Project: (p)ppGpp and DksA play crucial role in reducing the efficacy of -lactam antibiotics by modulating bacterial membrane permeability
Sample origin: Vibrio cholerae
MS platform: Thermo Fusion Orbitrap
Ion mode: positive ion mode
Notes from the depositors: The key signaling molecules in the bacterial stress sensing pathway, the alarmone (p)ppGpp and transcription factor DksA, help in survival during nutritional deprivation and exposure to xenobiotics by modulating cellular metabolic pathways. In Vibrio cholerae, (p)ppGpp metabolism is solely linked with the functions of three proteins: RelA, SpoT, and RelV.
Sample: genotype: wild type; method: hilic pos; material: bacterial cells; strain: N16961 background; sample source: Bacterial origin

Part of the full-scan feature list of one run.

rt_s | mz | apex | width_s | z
24 | 955.198 | 7.6e3 | 27 | -
24 | 973.169 | 6.5e3 | 25 | -
24 | 409.272 | 6.3e3 | 44 | -
24 | 111.067 | 6.0e3 | 43 | -
26 | 189.890 | 6.3e3 | 30 | -
27 | 240.866 | 6.5e3 | 28 | -
27 | 606.465 | 6.4e3 | 9 | -
29 | 139.148 | 6.7e3 | 28 | -
29 | 139.123 | 6.0e3 | 14 | -
33 | 222.900 | 6.3e3 | 20 | -
33 | 524.544 | 6.3e3 | 7 | -
33 | 685.203 | 6.2e3 | 23 | -
33 | 850.551 | 6.0e3 | 34 | -
38 | 367.705 | 8.4e3 | 27 | -
38 | 200.023 | 6.7e3 | 23 | -
40 | 611.185 | 6.9e3 | 21 | -
40 | 911.342 | 6.8e3 | 37 | -
42 | 994.099 | 6.6e3 | 12 | -
43 | 304.300 | 6.9e3 | 16 | -
43 | 205.086 | 6.6e3 | 35 | -
43 | 848.554 | 6.3e3 | 37 | -
43 | 390.729 | 6.1e3 | 35 | -
43 | 273.167 | 6.1e3 | 16 | -
45 | 146.081 | 6.8e3 | 27 | -
47 | 777.852 | 7.7e3 | 23 | -
47 | 200.184 | 7.2e3 | 43 | -
47 | 101.096 | 6.5e3 | 23 | -
49 | 81.070 | 6.2e3 | 21 | -
49 | 759.222 | 6.1e3 | 27 | -
51 | 114.066 | 7.8e3 | 21 | -
52 | 371.106 | 5.6e4 | 5 | -
54 | 676.491 | 7.9e4 | 5 | 1
54 | 389.095 | 7.2e4 | 7 | -
54 | 488.325 | 6.1e4 | 5 | -
54 | 444.299 | 6.0e4 | 5 | -
54 | 437.197 | 5.2e4 | 5 | -
54 | 357.240 | 2.7e4 | 9 | -
56 | 380.337 | 9.0e4 | 7 | -
56 | 406.234 | 7.2e4 | 7 | 1
56 | 468.390 | 5.0e4 | 7 | -
56 | 481.223 | 4.8e4 | 7 | -
56 | 813.504 | 4.1e4 | 5 | 1
56 | 708.517 | 3.3e4 | 7 | 1
58 | 805.570 | 8.9e4 | 5 | -
58 | 589.519 | 5.9e4 | 7 | -
58 | 706.502 | 5.8e4 | 9 | -
58 | 732.518 | 5.6e4 | 7 | 1
59 | 695.486 | 9.6e4 | 7 | -
59 | 750.528 | 6.1e4 | 9 | -
59 | 777.539 | 2.9e4 | 9 | -
59 | 313.274 | 2.1e4 | 7 | -
59 | 771.479 | 1.9e4 | 5 | -
59 | 781.559 | 1.4e4 | 9 | -
61 | 663.454 | 9.0e4 | 5 | -
61 | 733.442 | 5.6e4 | 9 | 1
61 | 536.166 | 5.3e4 | 5 | 1
61 | 731.427 | 2.9e4 | 7 | -
61 | 741.467 | 1.1e4 | 7 | -
65 | 376.169 | 8.9e4 | 7 | -
65 | 430.210 | 7.5e4 | 9 | -
65 | 284.295 | 6.2e4 | 7 | -
65 | 662.475 | 6.1e4 | 7 | -
65 | 400.306 | 5.6e4 | 12 | -
66 | 96.157 | 9.5e4 | 7 | -
66 | 363.310 | 7.7e4 | 5 | -
66 | 319.284 | 7.4e4 | 9 | -
66 | 394.387 | 7.0e4 | 7 | -
66 | 385.273 | 6.6e4 | 11 | -
66 | 348.290 | 5.0e4 | 9 | -
68 | 281.138 | 9.5e4 | 7 | -
68 | 386.326 | 8.6e4 | 11 | -
68 | 515.264 | 8.2e4 | 7 | -
68 | 531.259 | 7.8e4 | 7 | -
68 | 114.893 | 5.9e4 | 14 | -
68 | 292.202 | 3.5e4 | 9 | -
68 | 438.261 | 2.9e4 | 11 | -
68 | 256.263 | 2.5e4 | 13 | -
70 | 533.275 | 9.7e4 | 7 | -
70 | 681.495 | 9.6e4 | 5 | 2
70 | 703.507 | 8.9e4 | 7 | 2
70 | 645.466 | 7.3e4 | 7 | -
70 | 374.244 | 6.2e4 | 11 | -
70 | 424.283 | 5.3e4 | 7 | -
70 | 384.311 | 4.5e4 | 11 | -
70 | 274.165 | 4.0e4 | 7 | -
72 | 725.521 | 9.3e4 | 7 | 2
72 | 429.191 | 8.7e4 | 7 | -
72 | 242.175 | 8.6e4 | 5 | -
72 | 485.157 | 8.0e4 | 7 | 1
72 | 748.035 | 7.5e4 | 7 | -
72 | 297.133 | 7.5e4 | 9 | -
72 | 733.519 | 5.0e4 | 14 | -
72 | 563.403 | 4.4e4 | 7 | -
72 | 200.165 | 4.3e4 | 7 | -
72 | 755.529 | 4.0e4 | 14 | -
72 | 288.181 | 3.2e4 | 5 | -
72 | 269.175 | 2.9e4 | 5 | -
74 | 123.080 | 7.7e4 | 11 | -
74 | 336.202 | 6.1e4 | 7 | -
74 | 464.228 | 5.0e4 | 7 | -
74 | 578.079 | 4.2e4 | 7 | -
74 | 651.121 | 3.3e4 | 7 | -
74 | 121.101 | 2.4e4 | 7 | -
74 | 141.091 | 2.3e4 | 7 | -
74 | 155.107 | 2.0e4 | 7 | -
75 | 357.131 | 6.2e4 | 7 | -
75 | 403.173 | 5.9e4 | 7 | -
75 | 329.136 | 5.1e4 | 7 | -
75 | 774.528 | 3.1e4 | 7 | -
77 | 499.338 | 6.8e4 | 7 | -
79 | 719.466 | 5.5e4 | 7 | -
79 | 258.206 | 4.5e4 | 9 | -
79 | 575.503 | 2.5e4 | 9 | -
81 | 702.506 | 6.6e4 | 7 | -
81 | 676.492 | 6.4e4 | 7 | -
81 | 763.492 | 5.7e4 | 7 | -
81 | 758.497 | 4.4e4 | 7 | -
81 | 585.375 | 4.4e4 | 7 | -
81 | 550.491 | 3.9e4 | 9 | -
83 | 242.284 | 8.4e4 | 7 | -
83 | 702.447 | 8.3e4 | 7 | 1
83 | 621.520 | 8.2e4 | 7 | -
83 | 344.228 | 8.1e4 | 9 | -
83 | 678.471 | 8.1e4 | 7 | -
83 | 694.422 | 7.9e4 | 7 | 2
83 | 608.385 | 7.9e4 | 7 | -
83 | 732.517 | 7.8e4 | 7 | -
83 | 634.444 | 7.1e4 | 7 | -
83 | 436.282 | 6.8e4 | 5 | -
83 | 648.380 | 6.6e4 | 5 | -
83 | 680.487 | 6.5e4 | 12 | -
83 | 692.406 | 6.4e4 | 5 | -
83 | 652.412 | 6.4e4 | 5 | -
83 | 346.223 | 6.1e4 | 7 | -
83 | 738.448 | 5.7e4 | 5 | 2
83 | 453.210 | 5.7e4 | 5 | -
83 | 314.342 | 5.6e4 | 7 | -
83 | 712.489 | 5.6e4 | 11 | 1
83 | 198.149 | 5.4e4 | 7 | -
83 | 344.254 | 5.4e4 | 5 | -
83 | 560.328 | 5.4e4 | 7 | -
83 | 700.430 | 5.3e4 | 7 | 1
83 | 497.236 | 5.3e4 | 5 | -
83 | 604.354 | 5.2e4 | 7 | -
83 | 518.317 | 5.0e4 | 9 | -
83 | 834.549 | 5.0e4 | 7 | -
83 | 696.437 | 5.0e4 | 5 | -
83 | 216.159 | 4.8e4 | 7 | -
83 | 260.186 | 4.5e4 | 5 | -
83 | 508.340 | 4.4e4 | 5 | -
83 | 516.301 | 4.4e4 | 5 | -
83 | 616.834 | 4.4e4 | 9 | -
83 | 288.228 | 4.0e4 | 7 | -
83 | 541.262 | 3.8e4 | 7 | -
83 | 585.288 | 3.6e4 | 5 | -
83 | 748.560 | 3.4e4 | 7 | -
83 | 629.315 | 3.1e4 | 5 | -
83 | 669.309 | 2.6e4 | 7 | -
83 | 262.238 | 2.6e4 | 9 | -
83 | 625.283 | 2.4e4 | 5 | -
83 | 277.265 | 1.9e4 | 14 | -
83 | 793.438 | 1.7e4 | 18 | -
83 | 485.322 | 1.3e4 | 7 | -
84 | 584.356 | 9.2e4 | 7 | 2
84 | 562.343 | 8.0e4 | 9 | 2
84 | 300.202 | 6.5e4 | 12 | -
84 | 540.330 | 6.2e4 | 7 | 2
84 | 247.075 | 5.5e4 | 9 | -
84 | 254.115 | 4.1e4 | 5 | -
84 | 638.847 | 3.4e4 | 7 | -
84 | 372.274 | 3.2e4 | 7 | -
84 | 682.874 | 2.9e4 | 5 | -
84 | 594.821 | 2.7e4 | 11 | -
84 | 528.189 | 2.5e4 | 7 | -
84 | 472.276 | 2.0e4 | 9 | -
84 | 249.934 | 1.8e4 | 11 | -
84 | 760.461 | 1.8e4 | 7 | -
86 | 239.149 | 5.7e4 | 14 | -
86 | 530.205 | 5.7e4 | 7 | -
86 | 766.419 | 4.7e4 | 16 | 1
86 | 738.528 | 3.3e4 | 21 | -
86 | 158.012 | 2.2e4 | 16 | -
86 | 316.223 | 1.8e4 | 11 | -
86 | 792.435 | 1.3e4 | 19 | -
88 | 233.079 | 9.5e4 | 12 | -
88 | 340.260 | 8.6e4 | 14 | 1
88 | 181.028 | 8.0e4 | 23 | -
88 | 277.105 | 5.2e4 | 14 | -
88 | 215.223 | 4.9e4 | 14 | -
88 | 203.223 | 2.9e4 | 11 | -
88 | 97.040 | 2.7e4 | 11 | -
88 | 256.175 | 2.6e4 | 12 | -
88 | 316.176 | 2.4e4 | 11 | -
88 | 378.216 | 2.3e4 | 11 | -
88 | 491.299 | 1.7e4 | 9 | -
88 | 398.313 | 1.3e4 | 11 | -
88 | 200.023 | 1.2e4 | 14 | -
88 | 146.081 | 1.1e4 | 32 | -
90 | 265.131 | 8.6e4 | 12 | 1
90 | 453.344 | 6.9e4 | 14 | -
90 | 566.428 | 4.1e4 | 12 | 1
90 | 318.720 | 3.6e4 | 19 | -
90 | 165.051 | 3.6e4 | 21 | -
90 | 173.128 | 1.7e4 | 18 | -
90 | 94.930 | 1.7e4 | 14 | -
90 | 176.875 | 1.6e4 | 14 | -
90 | 422.321 | 1.4e4 | 12 | -
90 | 70.065 | 1.4e4 | 69 | -
90 | 330.239 | 1.3e4 | 12 | -
90 | 184.144 | 1.3e4 | 18 | -
90 | 199.001 | 1.3e4 | 16 | -
90 | 679.511 | 9.6e3 | 7 | -
90 | 184.181 | 8.7e3 | 21 | -
90 | 142.035 | 7.7e3 | 11 | -
91 | 140.002 | 9.3e4 | 23 | -
91 | 234.917 | 7.7e4 | 19 | -
91 | 449.349 | 5.2e4 | 19 | 1
91 | 164.935 | 4.2e4 | 14 | -
91 | 218.943 | 4.1e4 | 19 | -
91 | 313.214 | 4.1e4 | 23 | -
91 | 231.099 | 4.0e4 | 33 | -
91 | 396.647 | 3.9e4 | 16 | -
91 | 188.825 | 2.8e4 | 19 | -
91 | 768.539 | 2.7e4 | 14 | 1
91 | 138.091 | 2.6e4 | 14 | -
91 | 488.551 | 2.5e4 | 14 | -
91 | 79.990 | 2.4e4 | 44 | -
91 | 123.038 | 2.4e4 | 5 | -
91 | 562.483 | 2.0e4 | 14 | -
91 | 789.467 | 1.9e4 | 14 | -
91 | 220.902 | 1.9e4 | 16 | -
91 | 378.675 | 1.8e4 | 16 | -
91 | 164.093 | 1.7e4 | 9 | -
91 | 452.608 | 1.7e4 | 14 | -
91 | 236.915 | 1.7e4 | 16 | -
91 | 398.644 | 1.5e4 | 19 | -
91 | 122.976 | 1.4e4 | 11 | -
91 | 739.531 | 1.4e4 | 21 | -
91 | 127.123 | 1.4e4 | 25 | -
91 | 123.135 | 1.3e4 | 11 | -
91 | 692.377 | 1.1e4 | 11 | -
91 | 548.507 | 1.1e4 | 11 | -
91 | 227.223 | 1.1e4 | 16 | -
91 | 526.541 | 1.0e4 | 12 | -
91 | 124.923 | 1.0e4 | 14 | -
91 | 416.222 | 8.7e3 | 7 | -
91 | 676.403 | 8.7e3 | 11 | -
91 | 696.372 | 8.4e3 | 11 | -
91 | 320.288 | 8.2e3 | 28 | -
91 | 284.805 | 8.0e3 | 12 | -
91 | 378.266 | 7.1e3 | 11 | -
93 | 260.761 | 9.3e4 | 18 | -
93 | 114.894 | 9.2e4 | 21 | -
93 | 296.135 | 8.1e4 | 21 | -
93 | 124.052 | 8.0e4 | 16 | -
93 | 189.052 | 7.9e4 | 14 | -
93 | 334.693 | 6.4e4 | 18 | -
93 | 338.688 | 5.9e4 | 18 | -
93 | 410.623 | 5.0e4 | 18 | -
93 | 186.828 | 4.7e4 | 19 | -
93 | 412.621 | 4.6e4 | 18 | -
93 | 246.784 | 4.5e4 | 18 | -
93 | 151.097 | 4.3e4 | 16 | -
93 | 470.579 | 4.0e4 | 14 | -
93 | 468.582 | 3.8e4 | 18 | -
93 | 139.915 | 3.8e4 | 18 | -
93 | 96.922 | 3.7e4 | 21 | -
93 | 486.553 | 3.6e4 | 16 | -
93 | 81.053 | 3.1e4 | 71 | -
93 | 408.626 | 2.9e4 | 16 | -
93 | 271.131 | 2.7e4 | 23 | -
93 | 143.118 | 2.7e4 | 23 | -
93 | 299.198 | 2.6e4 | 19 | -
93 | 472.576 | 2.6e4 | 18 | -
93 | 542.514 | 2.6e4 | 14 | -
93 | 544.512 | 2.6e4 | 14 | -
93 | 120.966 | 2.5e4 | 19 | -
93 | 159.113 | 2.3e4 | 21 | -
93 | 414.618 | 2.3e4 | 14 | -
93 | 392.652 | 2.3e4 | 16 | -
93 | 119.061 | 2.2e4 | 14 | -
93 | 454.605 | 2.1e4 | 14 | -
93 | 361.712 | 2.0e4 | 14 | -
93 | 546.509 | 1.9e4 | 14 | -
93 | 558.489 | 1.8e4 | 14 | -
93 | 466.585 | 1.8e4 | 14 | -
93 | 482.559 | 1.6e4 | 14 | -
93 | 618.444 | 1.5e4 | 11 | -
93 | 347.736 | 1.4e4 | 14 | -
93 | 456.602 | 1.3e4 | 11 | -
93 | 616.447 | 1.3e4 | 12 | -
93 | 620.442 | 1.3e4 | 12 | -
93 | 634.418 | 1.3e4 | 12 | -
93 | 439.640 | 1.3e4 | 12 | -
93 | 435.645 | 1.3e4 | 14 | -
93 | 168.123 | 1.2e4 | 16 | -
93 | 197.069 | 1.1e4 | 11 | -
93 | 474.574 | 1.0e4 | 11 | -
93 | 452.322 | 9.7e3 | 16 | -
93 | 108.081 | 9.1e3 | 44 | -
93 | 604.468 | 8.6e3 | 11 | -
93 | 112.076 | 8.2e3 | 65 | -
93 | 556.491 | 7.6e3 | 11 | -
93 | 144.102 | 7.1e3 | 19 | -
95 | 94.065 | 5.5e4 | 127 | -
95 | 394.649 | 4.5e4 | 18 | -
95 | 244.787 | 4.1e4 | 18 | -
95 | 213.847 | 2.5e4 | 14 | -
95 | 299.100 | 2.0e4 | 21 | -
95 | 202.107 | 2.0e4 | 16 | -
95 | 437.642 | 1.9e4 | 14 | -
95 | 602.471 | 1.5e4 | 11 | -
95 | 96.045 | 1.5e4 | 19 | -
95 | 421.668 | 1.4e4 | 12 | -
95 | 380.672 | 1.3e4 | 14 | -
95 | 490.548 | 1.2e4 | 12 | -
95 | 505.184 | 1.2e4 | 16 | -
95 | 131.118 | 1.2e4 | 18 | -
95 | 173.078 | 1.1e4 | 14 | -
95 | 528.538 | 1.1e4 | 14 | -
95 | 577.302 | 1.1e4 | 12 | -
95 | 324.711 | 1.0e4 | 19 | -
95 | 530.535 | 9.9e3 | 11 | -
95 | 284.295 | 9.8e3 | 30 | -
95 | 636.416 | 9.4e3 | 11 | -
95 | 115.050 | 9.1e3 | 65 | -
95 | 423.666 | 8.9e3 | 11 | -
95 | 204.928 | 8.8e3 | 9 | -
95 | 708.351 | 8.0e3 | 7 | -
95 | 337.314 | 7.2e3 | 11 | -
95 | 104.992 | 7.2e3 | 9 | -
95 | 303.109 | 7.0e3 | 21 | -
95 | 571.531 | 7.0e3 | 11 | -
95 | 79.042 | 6.8e3 | 7 | -
95 | 255.243 | 6.2e3 | 34 | -
97 | 320.717 | 5.2e4 | 18 | -
97 | 322.714 | 2.6e4 | 18 | -
97 | 340.686 | 2.2e4 | 16 | -
97 | 123.039 | 1.8e4 | 14 | -
97 | 248.781 | 1.7e4 | 16 | -
97 | 289.141 | 1.5e4 | 19 | -
97 | 170.854 | 1.4e4 | 18 | -
97 | 513.573 | 1.1e4 | 11 | -
97 | 215.845 | 1.0e4 | 9 | -
97 | 663.454 | 1.0e4 | 32 | -
97 | 291.775 | 9.0e3 | 9 | -
97 | 622.439 | 7.6e3 | 12 | -
97 | 143.082 | 6.6e3 | 11 | -
98 | 336.691 | 8.9e4 | 18 | -
98 | 69.045 | 6.5e4 | 14 | -
98 | 484.556 | 3.7e4 | 18 | -
98 | 289.777 | 2.8e4 | 14 | -
98 | 287.780 | 2.5e4 | 16 | -
98 | 297.058 | 2.3e4 | 28 | -
98 | 560.486 | 2.1e4 | 14 | -
98 | 363.710 | 2.1e4 | 14 | -
98 | 123.043 | 1.7e4 | 11 | -
98 | 345.739 | 1.4e4 | 14 | -
98 | 365.707 | 1.4e4 | 12 | -
98 | 495.601 | 1.3e4 | 12 | -
98 | 721.507 | 1.3e4 | 16 | -
98 | 271.806 | 1.2e4 | 12 | -
98 | 266.753 | 1.2e4 | 14 | -
98 | 297.139 | 1.2e4 | 19 | -
98 | 497.598 | 1.1e4 | 12 | -
98 | 569.534 | 1.1e4 | 11 | -
98 | 694.374 | 1.1e4 | 11 | -
98 | 172.851 | 1.0e4 | 16 | -
98 | 268.831 | 9.7e3 | 12 | -
98 | 108.056 | 9.5e3 | 19 | -
98 | 534.291 | 8.4e3 | 28 | -
100 | 264.755 | 4.2e4 | 19 | -
100 | 484.254 | 3.8e4 | 30 | 1
100 | 116.891 | 3.1e4 | 21 | -
100 | 305.269 | 1.9e4 | 44 | -
100 | 840.351 | 1.2e4 | 16 | -
100 | 297.240 | 1.0e4 | 18 | -
100 | 207.159 | 7.8e3 | 57 | -
100 | 402.212 | 7.4e3 | 18 | -
100 | 139.075 | 7.1e3 | 30 | -
100 | 136.076 | 6.8e3 | 18 | -
102 | 374.363 | 5.0e4 | 11 | 1
102 | 815.717 | 3.3e4 | 7 | -
102 | 838.643 | 2.6e4 | 11 | -
102 | 482.954 | 2.5e4 | 11 | 2
102 | 859.573 | 2.0e4 | 11 | -
102 | 840.641 | 1.8e4 | 11 | -
102 | 880.503 | 1.3e4 | 7 | -
102 | 98.919 | 1.3e4 | 21 | -
102 | 269.099 | 1.2e4 | 34 | -
102 | 176.038 | 1.2e4 | 16 | -
102 | 901.432 | 1.1e4 | 7 | -
102 | 857.575 | 1.1e4 | 7 | -
102 | 215.125 | 9.8e3 | 23 | -
102 | 430.244 | 9.8e3 | 19 | -
102 | 480.280 | 7.4e3 | 9 | -
102 | 125.107 | 7.1e3 | 25 | -
102 | 334.303 | 6.8e3 | 18 | -
102 | 218.154 | 6.8e3 | 19 | -
102 | 448.254 | 6.7e3 | 16 | -
